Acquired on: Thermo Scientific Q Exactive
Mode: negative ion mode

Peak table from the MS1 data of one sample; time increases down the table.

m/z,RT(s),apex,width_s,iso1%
460.330,263,4.1e4,14,-
193.025,263,3.6e4,41,-
368.156,263,3.5e4,24,-
221.155,263,3.4e4,19,-
127.015,263,3.3e4,28,-
200.023,263,2.9e4,16,-
345.192,263,4.2e4,9,-
191.108,263,3.6e4,42,-
327.181,263,3.6e4,8,-
269.139,263,3.0e4,26,-
176.083,263,2.8e4,29,-
215.092,264,2.2e5,83,-
97.066,264,2.1e5,17,-
231.087,264,1.5e5,32,-
159.887,264,1.4e5,13,-
127.040,264,1.4e5,88,-
215.051,264,1.1e5,11,-
165.030,264,1.0e5,11,-
333.156,264,9.0e4,13,-
82.041,264,8.5e4,180,-
198.954,264,7.9e4,23,-
97.030,264,6.2e4,183,-
108.046,264,5.7e4,135,-
167.071,264,5.4e4,41,-
361.187,264,5.4e4,14,-
379.197,264,5.3e4,10,-
229.108,264,5.3e4,19,-
373.187,264,4.7e4,10,-
352.213,264,4.2e4,8,-
230.103,264,4.0e4,15,-
108.022,264,3.9e4,17,-
140.987,264,3.8e4,15,-
333.192,264,3.8e4,9,-
437.239,264,3.6e4,12,-
387.203,264,3.6e4,12,-
111.947,264,3.5e4,9,-
120.020,264,3.5e4,8,-
170.082,264,3.5e4,23,-
151.076,264,3.5e4,18,-
186.077,264,3.2e4,19,-
359.208,264,3.1e4,10,-
155.083,264,3.0e4,30,-
259.155,264,2.9e4,8,-
283.155,264,2.9e4,16,-
234.150,264,2.8e4,11,-
141.030,264,2.8e4,17,-
114.056,264,3.1e5,21,-
198.075,264,3.1e5,27,-
124.984,264,2.2e5,16,-
135.971,264,1.9e5,33,-
177.077,264,1.9e5,21,-
265.075,264,1.6e5,11,-
317.160,264,1.3e5,12,-
459.327,264,1.2e5,12,-
305.161,264,1.0e5,9,-
363.202,264,8.6e4,8,-
184.098,264,8.1e4,88,-
375.202,264,7.3e4,9,-
299.150,264,6.8e4,10,-
303.145,264,6.0e4,24,-
95.050,264,5.2e4,17,-
212.060,264,4.7e4,11,-
87.020,264,4.6e4,12,-
321.155,264,4.5e4,13,-
357.192,264,4.5e4,12,-
319.176,264,4.4e4,10,-
419.229,264,4.3e4,15,-
433.244,264,4.2e4,9,-
165.067,264,3.9e4,15,-
161.884,264,3.9e4,12,-
359.171,264,3.8e4,7,-
280.957,264,3.8e4,9,-
257.103,264,3.8e4,65,-
393.213,264,3.6e4,9,-
377.218,264,3.5e4,6,-
389.218,264,3.4e4,12,-
351.166,264,3.4e4,17,-
235.119,264,3.3e4,17,-
183.037,264,3.3e4,14,-
289.166,264,3.3e4,9,-
95.980,264,3.2e4,30,-
125.014,264,3.0e4,17,-
315.181,264,3.0e4,58,-
156.075,264,2.9e4,17,-
477.270,264,2.7e4,4,-
277.129,265,1.8e5,26,17
102.020,265,1.3e5,12,-
289.129,265,9.1e4,12,-
187.003,265,7.8e4,9,-
347.171,265,7.0e4,12,-
275.114,265,6.9e4,13,-
169.051,265,4.3e4,60,-
345.155,265,3.7e4,13,-
225.052,265,3.5e4,37,-
154.051,265,3.3e4,57,-
205.004,265,3.3e4,7,-
442.193,265,2.8e4,9,-
138.988,265,3.1e5,38,-
113.061,265,3.0e5,11,-
190.036,265,2.0e5,9,-
114.936,265,1.9e5,27,-
233.103,265,1.2e5,27,-
273.134,265,1.1e5,12,-
203.092,265,1.1e5,26,-
241.108,265,1.0e5,9,-
95.025,265,9.0e4,112,-
275.150,265,8.8e4,11,-
163.024,265,8.0e4,9,-
219.087,265,7.7e4,27,-
335.171,265,7.6e4,13,-
147.066,265,7.0e4,23,-
137.991,265,7.0e4,35,-
331.176,265,6.7e4,11,-
150.921,265,6.6e4,9,-
137.061,265,6.4e4,13,-
391.197,265,6.3e4,9,-
139.076,265,6.1e4,14,-
133.992,265,5.9e4,14,-
161.885,265,5.4e4,13,-
85.004,265,5.2e4,21,-
319.140,265,5.2e4,8,-
315.145,265,5.0e4,20,-
151.051,265,4.9e4,17,-
421.244,265,4.7e4,10,-
164.000,265,4.6e4,73,-
287.150,265,4.4e4,11,-
212.031,265,4.2e4,13,-
236.096,265,4.0e4,15,-
331.140,265,3.9e4,8,-
303.181,265,3.9e4,9,-
245.139,265,3.8e4,16,-
417.213,265,3.7e4,5,-
185.045,265,3.5e4,37,-
340.924,265,3.4e4,11,-
110.976,265,3.4e4,16,-
152.919,265,3.4e4,7,-
321.192,265,3.4e4,12,-
121.014,265,3.4e4,9,-
281.098,265,3.3e4,11,-
118.005,265,3.3e4,44,-
225.113,265,3.1e4,20,-
199.009,265,3.0e4,32,-
263.012,265,2.8e4,19,-
313.165,265,2.8e4,9,-
155.071,266,3.3e5,13,-
259.119,266,2.9e5,36,13
99.045,266,1.7e5,11,-
121.972,266,1.3e5,26,-
124.991,266,1.3e5,20,-
217.108,266,1.0e5,19,-
139.015,266,6.6e4,22,-
281.108,266,6.4e4,14,-
103.025,266,6.3e4,38,-
271.119,266,5.4e4,12,-
153.092,266,5.3e4,12,-
201.049,266,4.9e4,11,-
261.134,266,4.7e4,15,-
405.213,266,4.7e4,16,-
109.030,266,4.4e4,20,-
196.011,266,4.3e4,15,-
155.108,266,4.2e4,145,-
329.161,266,4.2e4,13,-
195.103,266,4.1e4,8,-
227.129,266,4.1e4,13,-
168.030,266,4.1e4,33,-
185.093,266,3.9e4,10,-
403.234,266,3.8e4,10,-
127.007,266,3.7e4,12,-
224.166,266,3.6e4,10,-
176.984,266,3.5e4,39,-
153.031,266,3.4e4,49,-
219.124,266,3.3e4,17,-
121.066,266,3.0e4,10,-
120.976,266,3.0e4,18,-
293.124,266,2.9e4,9,-
153.982,266,2.8e4,11,-
83.001,267,6.8e4,20,-
180.033,267,6.4e4,10,-
137.072,267,4.1e4,13,-
254.107,267,3.4e4,6,-
173.009,267,3.0e4,19,-
213.113,267,2.8e4,40,-
141.056,267,6.3e4,182,-
139.051,267,3.8e4,19,-
196.025,267,3.8e4,29,-
118.969,267,2.8e4,7,-
148.906,268,1.5e5,4,-
138.056,268,2.8e4,14,-
116.032,268,3.4e5,9,-
116.112,268,3.3e5,8,-
222.096,268,4.3e4,14,-
163.076,268,3.3e4,9,-
195.077,269,4.3e4,20,-
280.078,269,3.2e4,26,-
116.035,270,6.2e4,35,-
116.031,271,1.8e5,8,-
123.963,271,1.8e5,8,-
124.051,271,1.8e5,4,-
236.005,272,3.5e4,21,-
119.947,273,4.0e4,29,-
101.981,273,3.3e4,25,-
288.013,276,6.9e4,54,-
525.664,276,2.8e4,13,-
182.921,277,1.6e5,11,-
311.975,277,4.9e4,33,-
181.917,278,3.1e4,38,-
168.013,278,3.0e4,36,-
353.007,278,2.8e4,17,-
116.112,279,1.4e5,5,-
269.964,279,3.5e4,17,-
123.989,280,3.7e4,57,-
246.003,280,3.3e4,20,-
140.963,280,3.1e5,3,-
74.024,280,5.3e4,14,-
182.921,281,1.6e5,8,-
142.925,282,2.7e4,26,-
141.070,283,3.1e5,10,-
302.155,283,3.1e4,13,-
83.050,284,3.3e4,11,-
203.930,285,3.8e4,38,-
319.094,285,2.8e4,13,-
310.091,286,8.5e4,11,-
123.964,286,4.8e4,5,-
161.936,286,3.1e4,36,-
160.935,287,2.5e5,58,-
116.112,287,5.0e4,9,-
146.046,289,6.9e4,22,-
204.971,289,4.3e4,44,-
83.050,289,3.0e4,4,-
141.071,291,2.7e5,7,-
182.921,293,1.7e5,13,-
204.970,296,5.0e4,3,-
158.910,297,2.8e4,13,-
274.068,298,4.4e4,31,-
91.031,299,4.0e4,10,-
116.112,300,2.9e4,21,-
141.070,300,3.1e5,11,-
204.970,300,4.8e4,4,-
179.919,301,4.9e4,42,-
148.906,303,1.4e5,5,-
246.056,303,5.5e4,27,-
183.060,304,9.5e4,27,-
261.067,304,5.3e4,30,-
212.068,304,4.6e4,25,-
294.179,304,2.8e4,11,-
204.970,305,4.4e4,5,-
293.176,305,1.5e5,142,-
152.047,305,3.9e4,32,-
461.149,305,3.4e4,23,-
299.069,306,3.3e4,27,-
255.197,306,3.1e4,46,-
171.958,307,2.5e5,64,-
148.906,307,1.3e5,5,-
185.157,307,1.0e5,11,-
377.130,307,7.6e4,20,-
248.196,307,6.2e4,20,-
182.921,307,1.8e5,16,-
187.080,307,1.2e5,26,-
173.956,307,1.1e5,63,-
184.919,307,8.0e4,63,-
285.001,307,6.1e4,13,-
92.063,307,3.8e4,20,-
120.046,307,2.8e4,20,-
245.220,307,2.7e4,17,-
75.000,308,1.0e5,23,-
210.076,308,7.0e4,23,-
229.144,308,3.2e4,27,-
292.079,308,2.9e4,17,-
247.068,308,2.9e5,27,-
89.043,308,2.1e5,26,-
565.229,308,1.9e5,9,-
143.023,308,1.4e5,33,-
244.094,308,1.4e5,23,-
250.076,308,1.3e5,27,-
100.031,308,1.0e5,24,-
373.125,308,9.1e4,10,-
381.150,308,8.8e4,9,-
475.133,308,7.2e4,23,-
156.027,308,6.9e4,28,-
91.031,308,5.3e4,7,-
257.139,308,4.4e4,34,-
365.182,308,3.5e4,6,-
76.039,308,3.4e4,26,-
219.124,308,2.9e4,4,-
378.142,309,3.2e5,9,-
195.051,309,2.9e5,68,-
211.073,309,2.7e5,27,-
289.050,309,2.1e5,27,-
242.176,309,2.1e5,8,14
327.100,309,1.5e5,25,-
131.045,309,1.0e5,23,-
243.124,309,1.0e5,32,-
377.146,309,8.1e4,8,-
213.150,309,7.4e4,158,-
267.999,309,5.0e4,18,-
87.027,309,4.7e4,25,-
564.233,309,4.7e4,9,-
349.187,309,4.6e4,20,-
225.796,309,4.0e4,14,-
370.156,309,4.0e4,20,-
180.034,309,3.8e4,12,-
307.140,309,3.7e4,17,-
104.035,309,3.6e4,23,-
193.062,309,3.5e4,20,-
349.082,309,3.4e4,30,-
177.040,309,3.1e4,29,-
405.142,309,2.9e4,2,-
247.946,310,6.5e4,11,-
148.052,310,5.2e4,20,-
122.045,310,4.5e4,22,-
84.022,310,4.3e4,23,-
73.020,310,4.1e4,26,-
351.166,310,3.8e4,15,-
260.122,310,3.0e4,36,-
416.142,310,3.0e4,19,-
378.909,310,2.9e4,6,-
154.062,310,2.6e5,26,-
138.860,310,1.3e5,29,-
157.871,310,9.6e4,63,-
83.001,310,6.5e4,11,-
108.030,310,3.6e4,17,-
153.067,310,3.0e4,3,-
220.049,311,1.8e5,10,-
136.862,311,1.7e5,57,-
267.079,311,8.4e4,27,-
242.052,311,7.7e4,29,-
173.118,311,5.0e4,15,-
247.102,311,4.6e4,25,-
83.050,311,4.4e4,12,-
219.037,311,3.6e4,11,-
376.135,311,3.5e4,15,-
214.833,311,3.5e4,23,-
115.004,311,3.4e4,12,-
195.811,311,3.0e4,7,-
317.118,311,2.9e4,10,-
158.939,311,3.0e5,64,-
118.970,311,1.2e5,9,-
161.045,311,1.1e5,26,-
195.077,311,7.5e4,6,-
91.031,311,6.3e4,7,-
221.800,311,5.8e4,25,-
145.014,311,5.2e4,28,-
215.033,311,5.1e4,9,-
158.910,311,3.8e4,22,-
409.103,311,3.7e4,32,-
120.987,311,3.6e4,11,-
379.382,311,3.1e4,7,-
78.919,311,2.9e4,63,-
127.015,311,2.8e4,24,-
372.129,311,2.8e4,5,-
179.056,312,1.2e5,25,-
288.054,312,5.0e4,26,-
77.015,312,4.7e4,30,-
331.097,312,4.3e4,31,-
182.066,312,4.2e4,22,-
392.141,312,3.3e4,19,-
192.958,312,3.2e4,10,-
125.043,312,3.1e4,27,-
245.062,312,3.1e4,23,-
120.057,312,3.0e4,30,-
130.040,312,2.9e4,23,-
245.139,312,2.8e4,7,-
145.030,312,2.8e4,6,-
123.045,312,2.8e4,64,-
141.071,313,3.4e5,5,-
116.973,313,3.1e5,12,-
114.936,313,2.9e5,25,-
166.062,313,6.1e4,26,-
352.046,313,5.3e4,26,-
243.082,313,5.2e4,26,-
134.895,313,4.0e4,13,-
239.077,313,3.7e4,27,-
170.082,313,3.4e4,26,-
231.082,313,3.4e4,24,-
205.051,313,3.1e4,26,-
174.037,313,3.0e4,18,-
248.973,313,3.0e4,64,-
100.023,313,2.8e4,17,-
90.019,313,3.4e5,29,-
175.061,313,1.2e5,26,-
184.995,313,1.0e5,7,-
147.030,313,9.7e4,25,-
83.001,313,6.9e4,21,-
222.046,313,5.1e4,10,-
183.069,313,4.9e4,19,-
159.103,313,4.6e4,183,-
212.835,313,4.5e4,26,-
279.233,313,3.7e4,67,-
163.908,313,3.4e4,23,-
235.119,313,3.4e4,24,-
197.808,313,3.2e4,6,-
160.061,313,3.1e4,25,-
124.905,314,9.2e4,24,-
133.051,314,7.1e4,33,-
253.086,314,7.1e4,13,-
225.027,314,5.1e4,29,-
118.023,314,4.8e4,26,-
144.030,314,3.7e4,21,-
125.018,314,3.4e4,13,-
116.935,314,1.3e5,29,-
